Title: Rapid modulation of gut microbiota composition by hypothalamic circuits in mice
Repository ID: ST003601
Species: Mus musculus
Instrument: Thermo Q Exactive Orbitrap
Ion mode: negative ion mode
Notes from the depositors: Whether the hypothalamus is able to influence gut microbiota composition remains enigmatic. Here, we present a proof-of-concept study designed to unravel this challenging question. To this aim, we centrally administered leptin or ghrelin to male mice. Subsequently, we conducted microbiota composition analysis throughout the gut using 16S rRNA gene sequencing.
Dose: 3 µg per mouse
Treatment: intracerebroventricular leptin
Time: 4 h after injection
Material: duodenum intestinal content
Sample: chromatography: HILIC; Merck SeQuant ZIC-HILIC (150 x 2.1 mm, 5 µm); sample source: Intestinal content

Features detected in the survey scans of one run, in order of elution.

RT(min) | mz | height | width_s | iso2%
3.35 | 174.0240 | 5.0e5 | 16 | -
3.35 | 196.0082 | 4.9e5 | 13 | -
3.35 | 362.1644 | 4.7e5 | 13 | -
3.35 | 528.2634 | 4.7e5 | 10 | -
3.35 | 220.9628 | 4.6e5 | 13 | -
3.35 | 124.5756 | 4.5e5 | 13 | -
3.35 | 379.2129 | 4.3e5 | 13 | -
3.35 | 445.2085 | 4.1e5 | 13 | -
3.35 | 308.1175 | 4.0e5 | 16 | -
3.35 | 296.9815 | 3.9e5 | 16 | -
3.35 | 130.9312 | 3.7e5 | 19 | -
3.35 | 529.2838 | 3.3e5 | 10 | -
3.35 | 183.0072 | 3.2e5 | 13 | -
3.35 | 633.3654 | 2.8e5 | 13 | -
3.35 | 376.1806 | 2.7e5 | 10 | -
3.35 | 265.1479 | 2.6e5 | 13 | -
3.35 | 404.1754 | 2.5e5 | 13 | -
3.35 | 142.9998 | 2.5e5 | 16 | -
3.35 | 128.0190 | 2.4e5 | 16 | -
3.35 | 311.1688 | 2.3e5 | 13 | -
3.35 | 302.1358 | 2.3e5 | 16 | -
3.35 | 294.1016 | 2.2e5 | 16 | -
3.35 | 429.2134 | 2.1e5 | 16 | -
3.35 | 122.9771 | 2.0e5 | 16 | -
3.35 | 325.1844 | 2.0e5 | 13 | -
3.35 | 484.2737 | 2.0e5 | 13 | -
3.35 | 120.9978 | 2.0e5 | 10 | -
3.35 | 312.9288 | 2.0e5 | 13 | -
3.35 | 84.0096 | 1.9e5 | 16 | -
3.35 | 550.2831 | 1.9e5 | 10 | -
3.35 | 167.0360 | 1.8e5 | 13 | -
3.35 | 190.0190 | 1.8e5 | 19 | -
3.35 | 88.9887 | 1.7e5 | 13 | -
3.35 | 376.1440 | 1.7e5 | 13 | -
3.35 | 161.0471 | 1.7e5 | 36 | -
3.35 | 145.0518 | 1.7e5 | 19 | -
3.35 | 392.1753 | 1.6e5 | 13 | -
3.35 | 401.1821 | 1.6e5 | 19 | -
3.35 | 133.0519 | 1.5e5 | 23 | -
3.35 | 690.3195 | 1.5e5 | 13 | -
3.35 | 107.9951 | 1.5e5 | 13 | -
3.35 | 276.0911 | 1.5e5 | 10 | -
3.35 | 72.9932 | 1.4e5 | 19 | -
3.35 | 719.4680 | 1.4e5 | 19 | -
3.35 | 185.0045 | 1.4e5 | 16 | -
3.35 | 517.2835 | 1.4e5 | 23 | -
3.35 | 543.2618 | 1.4e5 | 13 | -
3.35 | 79.9549 | 1.3e5 | 19 | -
3.35 | 96.9610 | 1.3e5 | 26 | -
3.35 | 136.9756 | 1.3e5 | 26 | -
3.35 | 224.0240 | 1.3e5 | 13 | -
3.35 | 273.0077 | 1.3e5 | 10 | -
3.35 | 84.9436 | 1.2e5 | 23 | -
3.35 | 114.0209 | 1.2e5 | 16 | -
3.35 | 130.0344 | 1.1e5 | 13 | -
3.35 | 136.8928 | 1.1e5 | 16 | -
3.35 | 747.4986 | 1.0e5 | 19 | -
3.35 | 110.0009 | 1.0e5 | 26 | -
3.35 | 178.8814 | 9.6e4 | 46 | -
3.35 | 309.1744 | 8.7e4 | 16 | -
3.35 | 258.0076 | 8.2e4 | 13 | -
3.35 | 167.0394 | 8.2e4 | 13 | -
3.35 | 156.0063 | 8.0e4 | 42 | -
3.35 | 179.0357 | 7.5e4 | 26 | -
3.35 | 191.9948 | 7.3e4 | 58 | -
3.35 | 69.0094 | 7.3e4 | 19 | -
3.35 | 395.2083 | 6.6e4 | 13 | -
3.35 | 235.0651 | 6.2e4 | 16 | -
3.35 | 160.8981 | 5.4e4 | 36 | -
3.35 | 178.0270 | 4.6e4 | 29 | -
3.40 | 241.0125 | 4.7e5 | 13 | -
3.40 | 238.0216 | 4.4e5 | 16 | -
3.40 | 406.1544 | 4.1e5 | 19 | -
3.40 | 685.3414 | 3.6e5 | 10 | -
3.40 | 218.9975 | 3.4e5 | 16 | -
3.40 | 159.0311 | 3.3e5 | 16 | -
3.40 | 318.1129 | 3.1e5 | 13 | -
3.40 | 444.2072 | 2.9e5 | 13 | -
3.40 | 231.9320 | 2.7e5 | 26 | -
3.40 | 155.8753 | 2.5e5 | 52 | -
3.40 | 262.0679 | 1.5e5 | 13 | -
3.40 | 243.0094 | 1.1e5 | 26 | -
3.40 | 124.0165 | 1.0e5 | 49 | -
3.40 | 208.9863 | 9.4e4 | 19 | -
3.40 | 125.0006 | 7.5e4 | 26 | -
3.40 | 187.0429 | 7.0e4 | 39 | -
3.40 | 110.0260 | 4.6e4 | 55 | -
3.46 | 132.8691 | 6.6e5 | 19 | -
3.46 | 467.1925 | 6.5e5 | 13 | -
3.46 | 131.0360 | 3.9e5 | 19 | -
3.46 | 169.0516 | 3.7e5 | 42 | -
3.46 | 170.0470 | 2.8e5 | 13 | -
3.46 | 697.4833 | 2.6e5 | 26 | -
3.46 | 189.0545 | 1.2e5 | 13 | -
3.46 | 233.0128 | 4.8e4 | 19 | -
3.46 | 137.0002 | 4.6e4 | 26 | -
3.46 | 125.0369 | 4.4e4 | 91 | -
3.52 | 147.0504 | 8.1e5 | 17 | -
3.52 | 144.0678 | 5.1e5 | 16 | -
3.52 | 116.0366 | 3.2e5 | 20 | -
3.52 | 296.0987 | 3.1e5 | 10 | -
3.52 | 263.0382 | 2.8e5 | 13 | -
3.52 | 182.0235 | 2.3e5 | 13 | -
3.52 | 276.9888 | 2.2e5 | 10 | -
3.52 | 310.0967 | 1.9e5 | 10 | -
3.52 | 278.9858 | 1.6e5 | 10 | -
3.52 | 157.8731 | 1.3e5 | 39 | -
3.52 | 183.0341 | 1.1e5 | 16 | -
3.52 | 279.1021 | 9.4e4 | 29 | -
3.52 | 269.0877 | 7.4e4 | 10 | -
3.52 | 138.0209 | 7.3e4 | 39 | -
3.52 | 114.9911 | 6.9e4 | 140 | -
3.52 | 136.0164 | 4.0e4 | 59 | -
3.57 | 699.4993 | 7.8e5 | 39 | -
3.57 | 71.0139 | 4.1e5 | 30 | -
3.57 | 251.0522 | 4.0e5 | 17 | -
3.57 | 113.0257 | 3.7e5 | 30 | -
3.57 | 101.0254 | 1.6e5 | 33 | -
3.57 | 247.0630 | 1.4e5 | 30 | -
3.57 | 74.0249 | 1.1e5 | 13 | -
3.57 | 128.9843 | 1.0e5 | 49 | -
3.57 | 85.0299 | 8.9e4 | 26 | -
3.57 | 94.0054 | 8.3e4 | 147 | -
3.57 | 203.9977 | 7.8e4 | 13 | -
3.57 | 132.0395 | 7.7e4 | 23 | -
3.57 | 172.0275 | 7.2e4 | 42 | -
3.57 | 151.9999 | 3.9e4 | 56 | -
3.57 | 140.9875 | 3.6e4 | 29 | -
3.62 | 671.4661 | 7.1e5 | 33 | 12
3.62 | 850.3693 | 2.6e5 | 16 | -
3.62 | 193.0362 | 2.1e5 | 13 | -
3.62 | 239.9974 | 1.3e5 | 20 | -
3.62 | 492.2268 | 1.1e5 | 20 | -
3.62 | 140.0365 | 7.4e4 | 39 | -
3.62 | 436.1686 | 6.9e4 | 17 | -
3.62 | 182.9232 | 6.6e4 | 164 | -
3.62 | 341.1835 | 6.4e4 | 16 | -
3.62 | 261.0549 | 5.7e4 | 20 | -
3.62 | 325.2383 | 3.8e4 | 29 | -
3.68 | 254.0154 | 8.3e5 | 16 | -
3.68 | 148.0251 | 8.2e5 | 16 | -
3.68 | 134.8664 | 7.2e5 | 39 | -
3.68 | 330.0242 | 6.2e5 | 16 | -
3.68 | 192.0344 | 4.1e5 | 16 | -
3.68 | 136.8644 | 3.3e5 | 42 | -
3.68 | 414.0649 | 2.4e5 | 13 | -
3.68 | 63.9925 | 1.7e5 | 16 | -
3.68 | 268.0307 | 1.4e5 | 23 | -
3.68 | 392.1421 | 1.3e5 | 13 | -
3.68 | 762.4968 | 1.2e5 | 13 | -
3.68 | 236.0053 | 1.1e5 | 33 | -
3.68 | 246.0983 | 9.5e4 | 13 | -
3.68 | 286.0415 | 8.7e4 | 16 | -
3.68 | 734.4635 | 8.6e4 | 16 | -
3.68 | 124.9852 | 8.4e4 | 13 | -
3.68 | 138.8614 | 5.6e4 | 49 | -
3.73 | 150.0363 | 8.5e5 | 16 | -
3.73 | 232.0652 | 7.3e5 | 13 | -
3.73 | 88.0410 | 3.2e5 | 13 | -
3.73 | 217.0835 | 2.2e5 | 13 | -
3.73 | 248.0777 | 1.9e5 | 13 | -
3.73 | 379.1629 | 1.7e5 | 13 | -
3.73 | 367.0933 | 1.7e5 | 13 | -
3.73 | 176.0033 | 1.6e5 | 23 | -
3.73 | 183.0054 | 1.2e5 | 49 | -
3.73 | 701.5068 | 1.1e5 | 33 | -
3.73 | 398.1308 | 1.0e5 | 13 | -
3.73 | 332.0811 | 1.0e5 | 20 | -
3.73 | 61.9864 | 1.0e5 | 49 | -
3.73 | 138.0320 | 8.6e4 | 46 | -
3.73 | 166.0520 | 7.1e4 | 39 | -
3.73 | 300.0880 | 6.2e4 | 13 | -
3.73 | 246.0669 | 5.6e4 | 23 | -
3.73 | 507.2058 | 5.3e4 | 23 | -
3.73 | 152.0322 | 4.0e4 | 20 | -
3.73 | 164.0478 | 3.9e4 | 39 | -
3.73 | 116.0083 | 3.7e4 | 33 | -
3.73 | 375.2756 | 3.7e4 | 59 | -
3.73 | 123.0213 | 3.2e4 | 46 | -
3.79 | 304.0972 | 3.1e5 | 20 | -
3.79 | 182.9978 | 2.9e5 | 59 | -
3.79 | 444.2097 | 1.7e5 | 16 | -
3.79 | 335.1351 | 1.4e5 | 20 | -
3.79 | 183.0006 | 1.3e5 | 23 | -
3.79 | 403.1609 | 1.1e5 | 16 | -
3.79 | 333.0286 | 1.0e5 | 20 | -
3.79 | 717.4732 | 7.2e4 | 42 | -
3.79 | 803.3971 | 5.8e4 | 20 | -
3.79 | 181.9959 | 5.8e4 | 13 | -
3.79 | 85.0048 | 4.9e4 | 98 | -
3.79 | 89.0026 | 2.8e4 | 26 | -
3.84 | 393.0651 | 1.1e5 | 20 | -
3.84 | 340.0741 | 9.0e4 | 16 | -
3.84 | 284.1613 | 5.8e4 | 13 | -
3.84 | 400.1839 | 5.5e4 | 13 | -
3.84 | 145.0631 | 5.1e4 | 36 | -
3.84 | 180.8798 | 4.7e4 | 36 | -
3.84 | 314.1722 | 3.9e4 | 16 | -
3.84 | 194.9895 | 3.7e4 | 26 | -
3.90 | 306.1015 | 1.7e5 | 23 | -
3.90 | 397.0966 | 1.2e5 | 19 | -
3.90 | 277.5072 | 3.9e4 | 33 | -
3.90 | 498.5915 | 3.7e4 | 33 | -
3.90 | 158.9921 | 3.3e4 | 29 | -
3.90 | 468.2062 | 2.9e4 | 16 | -
3.95 | 258.9915 | 5.4e5 | 23 | -
3.95 | 91.0015 | 5.1e5 | 33 | -
3.95 | 499.3307 | 1.2e5 | 26 | -
3.95 | 313.0865 | 8.8e4 | 19 | -
3.95 | 497.9940 | 5.3e4 | 26 | -
3.95 | 373.1515 | 4.2e4 | 13 | -
3.95 | 128.0392 | 3.9e4 | 26 | -
3.95 | 228.9028 | 3.6e4 | 46 | -
4.00 | 182.9825 | 4.0e5 | 82 | -
4.00 | 498.2517 | 3.1e5 | 23 | -
4.00 | 349.1508 | 1.2e5 | 13 | -
4.00 | 543.2781 | 1.2e5 | 13 | -
4.00 | 140.0114 | 7.7e4 | 137 | -
4.00 | 109.0420 | 5.8e4 | 88 | -
4.00 | 400.2794 | 2.9e4 | 33 | -
4.06 | 498.3048 | 7.0e5 | 49 | -
4.06 | 484.2735 | 1.6e5 | 23 | -
4.06 | 507.2227 | 9.2e4 | 20 | -
4.06 | 249.0553 | 7.1e4 | 13 | -
4.06 | 118.0523 | 5.7e4 | 98 | -
4.06 | 331.0272 | 4.8e4 | 49 | -
4.06 | 498.5837 | 4.8e4 | 23 | -
4.11 | 329.0305 | 2.1e5 | 16 | -
4.11 | 394.1544 | 1.9e5 | 16 | -
4.11 | 389.1455 | 5.1e4 | 13 | -
4.11 | 196.9765 | 3.5e4 | 26 | -
4.11 | 91.0169 | 2.8e4 | 29 | -
4.17 | 226.0032 | 3.4e5 | 13 | -
4.17 | 128.0705 | 1.2e5 | 16 | -
4.17 | 204.0884 | 3.1e4 | 13 | -
4.22 | 182.9814 | 3.5e5 | 81 | -
4.22 | 512.3085 | 2.4e5 | 16 | -
4.22 | 91.9905 | 1.3e5 | 16 | -
4.22 | 303.0179 | 5.7e4 | 13 | -
4.28 | 229.9771 | 8.1e4 | 13 | -
4.28 | 237.0442 | 6.0e4 | 16 | -
4.33 | 68.9958 | 9.2e5 | 20 | -
4.33 | 259.0933 | 3.5e5 | 16 | -
4.33 | 173.0576 | 3.1e5 | 16 | -
4.33 | 208.0291 | 2.4e5 | 16 | -
4.33 | 191.0571 | 1.9e5 | 13 | -
4.33 | 373.1732 | 1.8e5 | 16 | -
4.33 | 209.0673 | 1.3e5 | 26 | -
4.33 | 318.1461 | 1.2e5 | 13 | -
4.33 | 769.5045 | 1.1e5 | 26 | -
4.33 | 310.1771 | 1.0e5 | 16 | -
4.33 | 478.2109 | 9.3e4 | 16 | -
4.33 | 210.0447 | 7.5e4 | 13 | -
4.33 | 179.0360 | 7.5e4 | 59 | -
4.33 | 242.0674 | 5.9e4 | 13 | -
4.33 | 91.0140 | 5.8e4 | 56 | -
4.33 | 436.1686 | 5.7e4 | 13 | -
4.33 | 209.0495 | 5.5e4 | 13 | -
4.33 | 199.0385 | 5.4e4 | 26 | -
4.33 | 127.9405 | 3.5e4 | 20 | -
4.39 | 329.0853 | 7.5e5 | 13 | -
4.39 | 103.0048 | 7.3e5 | 20 | -
4.39 | 254.0154 | 4.8e5 | 16 | -
4.39 | 372.1163 | 3.6e5 | 10 | -
4.39 | 280.0785 | 3.2e5 | 13 | -
4.39 | 266.0892 | 3.0e5 | 13 | -
4.39 | 556.3327 | 2.9e5 | 16 | -
4.39 | 182.9975 | 2.6e5 | 32 | -
4.39 | 167.0360 | 2.3e5 | 13 | -
4.39 | 253.0601 | 2.2e5 | 10 | -
4.39 | 521.2383 | 1.8e5 | 16 | -
4.39 | 261.1091 | 1.5e5 | 13 | -
4.39 | 528.2636 | 1.5e5 | 16 | -
4.39 | 186.0781 | 1.5e5 | 20 | -
4.39 | 183.0053 | 1.3e5 | 39 | -
4.39 | 377.1458 | 9.2e4 | 13 | -
4.39 | 165.0315 | 8.4e4 | 20 | -
4.39 | 114.0210 | 6.5e4 | 68 | -
4.39 | 112.9906 | 6.3e4 | 49 | -
4.39 | 716.3827 | 5.9e4 | 13 | -
4.39 | 255.0569 | 4.7e4 | 13 | -
4.39 | 229.0142 | 4.5e4 | 20 | -
4.39 | 235.0650 | 4.5e4 | 16 | -
4.39 | 160.8981 | 4.4e4 | 13 | -
4.44 | 773.5370 | 5.9e5 | 23 | -
4.44 | 218.0674 | 4.4e5 | 16 | -
4.44 | 775.5509 | 3.0e5 | 23 | -
4.44 | 371.1938 | 1.7e5 | 16 | -
4.44 | 251.0596 | 1.5e5 | 23 | -
4.44 | 395.1341 | 1.4e5 | 23 | -
4.44 | 324.0967 | 1.2e5 | 29 | -
4.44 | 376.1186 | 1.2e5 | 13 | -
4.44 | 511.2547 | 1.1e5 | 19 | -
4.44 | 416.1929 | 1.1e5 | 23 | -
4.44 | 771.5213 | 1.0e5 | 16 | -
4.44 | 422.1533 | 1.0e5 | 13 | -
4.44 | 335.1351 | 7.9e4 | 19 | -
4.44 | 351.1159 | 7.1e4 | 29 | -
4.44 | 304.0498 | 4.3e4 | 36 | -
4.50 | 745.5039 | 9.2e5 | 23 | -
4.50 | 359.1576 | 2.0e5 | 19 | -
4.50 | 267.0476 | 1.6e5 | 16 | -
4.50 | 761.5369 | 7.5e4 | 26 | -
4.50 | 767.5453 | 3.1e4 | 19 | -
4.50 | 192.0674 | 2.4e4 | 23 | -
4.55 | 282.0665 | 6.5e5 | 19 | -
4.55 | 330.0242 | 4.6e5 | 29 | -
4.55 | 225.0630 | 3.5e5 | 23 | -
4.55 | 270.1455 | 2.3e5 | 19 | -
4.55 | 92.0258 | 1.1e5 | 19 | -
4.55 | 376.1440 | 1.0e5 | 39 | -
4.55 | 459.1870 | 7.7e4 | 19 | -
4.55 | 306.1226 | 7.0e4 | 13 | -
4.55 | 312.9293 | 4.5e4 | 13 | -
4.55 | 343.1630 | 3.8e4 | 26 | -
4.60 | 135.0381 | 8.6e5 | 16 | -
4.60 | 241.0582 | 6.4e5 | 16 | -
4.60 | 288.1200 | 2.8e5 | 26 | -
4.60 | 135.0743 | 2.6e5 | 13 | -
4.60 | 198.0274 | 1.9e5 | 16 | -
4.60 | 533.1655 | 1.7e5 | 23 | -
4.60 | 156.0314 | 1.2e5 | 16 | -
4.60 | 401.1459 | 1.0e5 | 13 | -
4.60 | 543.2625 | 8.6e4 | 32 | -
4.60 | 439.1612 | 8.4e4 | 32 | -
4.60 | 399.1668 | 3.8e4 | 39 | -
4.66 | 91.0015 | 5.5e5 | 62 | -
4.66 | 180.9823 | 4.0e5 | 23 | -
4.66 | 182.9827 | 3.7e5 | 78 | -
4.66 | 289.0151 | 2.9e5 | 49 | -
4.66 | 228.9826 | 1.8e5 | 193 | -
4.66 | 385.2095 | 1.3e5 | 23 | -
4.66 | 285.0838 | 9.8e4 | 13 | -
4.66 | 91.0291 | 9.1e4 | 42 | -
4.66 | 241.0471 | 7.2e4 | 23 | -
4.66 | 203.0196 | 6.4e4 | 16 | -
4.66 | 527.2683 | 5.7e4 | 49 | -
4.66 | 253.0566 | 4.7e4 | 13 | -
4.66 | 271.0048 | 4.4e4 | 36 | -
4.71 | 71.0139 | 6.9e5 | 26 | -
4.71 | 113.0258 | 6.6e5 | 19 | -
4.71 | 119.0363 | 6.6e5 | 52 | -
4.71 | 350.1281 | 4.7e5 | 29 | -
4.71 | 263.0383 | 3.4e5 | 23 | -
4.71 | 245.9842 | 2.9e5 | 52 | -
4.71 | 101.0255 | 2.8e5 | 19 | -
4.71 | 276.9887 | 2.8e5 | 23 | -
4.71 | 91.9906 | 1.6e5 | 16 | -
4.71 | 278.9859 | 1.5e5 | 29 | -
4.71 | 347.1352 | 1.4e5 | 16 | -
4.71 | 240.0646 | 1.4e5 | 13 | -
4.71 | 73.9708 | 1.4e5 | 49 | -
4.71 | 84.0096 | 1.3e5 | 29 | -
4.71 | 118.9054 | 1.2e5 | 29 | -
4.71 | 265.0847 | 1.0e5 | 26 | -
4.71 | 124.0165 | 9.9e4 | 52 | -
4.71 | 263.0580 | 9.3e4 | 20 | -
4.71 | 132.0316 | 8.3e4 | 16 | -
4.71 | 430.1941 | 7.2e4 | 20 | -
4.71 | 191.9948 | 6.9e4 | 46 | -
4.71 | 105.0239 | 6.8e4 | 16 | -
4.71 | 290.0817 | 5.4e4 | 19 | -
4.71 | 136.9755 | 4.4e4 | 23 | -
4.71 | 269.0875 | 4.2e4 | 23 | -
4.71 | 140.9875 | 4.0e4 | 13 | -
4.76 | 80.9753 | 7.5e5 | 29 | -
4.76 | 169.0517 | 4.8e5 | 33 | -
4.76 | 229.0059 | 1.9e5 | 55 | -
4.76 | 134.8960 | 1.6e5 | 13 | -
4.76 | 204.0886 | 1.2e5 | 13 | -
4.76 | 139.0048 | 1.1e5 | 33 | -
4.76 | 229.0098 | 9.9e4 | 39 | -
4.76 | 430.2087 | 9.7e4 | 16 | -
4.76 | 140.9973 | 9.2e4 | 16 | -
4.76 | 308.0813 | 8.7e4 | 29 | -
4.76 | 126.9063 | 8.7e4 | 46 | -
4.76 | 126.0209 | 8.1e4 | 49 | -
4.76 | 232.9630 | 6.3e4 | 20 | -
4.76 | 92.9755 | 5.1e4 | 127 | -
4.76 | 173.0478 | 4.5e4 | 26 | -
4.76 | 695.4684 | 4.1e4 | 13 | -
4.82 | 129.0207 | 5.6e5 | 23 | -
4.82 | 291.0833 | 5.6e5 | 16 | -
4.82 | 250.0682 | 5.4e5 | 16 | -
4.82 | 281.0545 | 4.8e5 | 13 | -
4.82 | 223.0499 | 4.2e5 | 16 | -
4.82 | 168.0160 | 3.0e5 | 26 | -
4.82 | 211.0467 | 2.7e5 | 29 | -
4.82 | 702.3664 | 2.5e5 | 13 | -
4.82 | 130.9312 | 1.8e5 | 46 | -
4.82 | 245.0779 | 1.7e5 | 16 | -
4.82 | 225.0466 | 1.6e5 | 13 | -
4.82 | 171.0422 | 1.3e5 | 13 | -
4.82 | 417.1996 | 1.2e5 | 20 | -
4.82 | 507.2225 | 1.2e5 | 16 | -
4.82 | 157.8732 | 1.1e5 | 16 | -
4.82 | 674.3539 | 1.0e5 | 16 | -
4.82 | 100.0049 | 9.5e4 | 39 | -
4.82 | 236.0054 | 8.1e4 | 26 | -
4.82 | 453.1756 | 7.9e4 | 13 | -
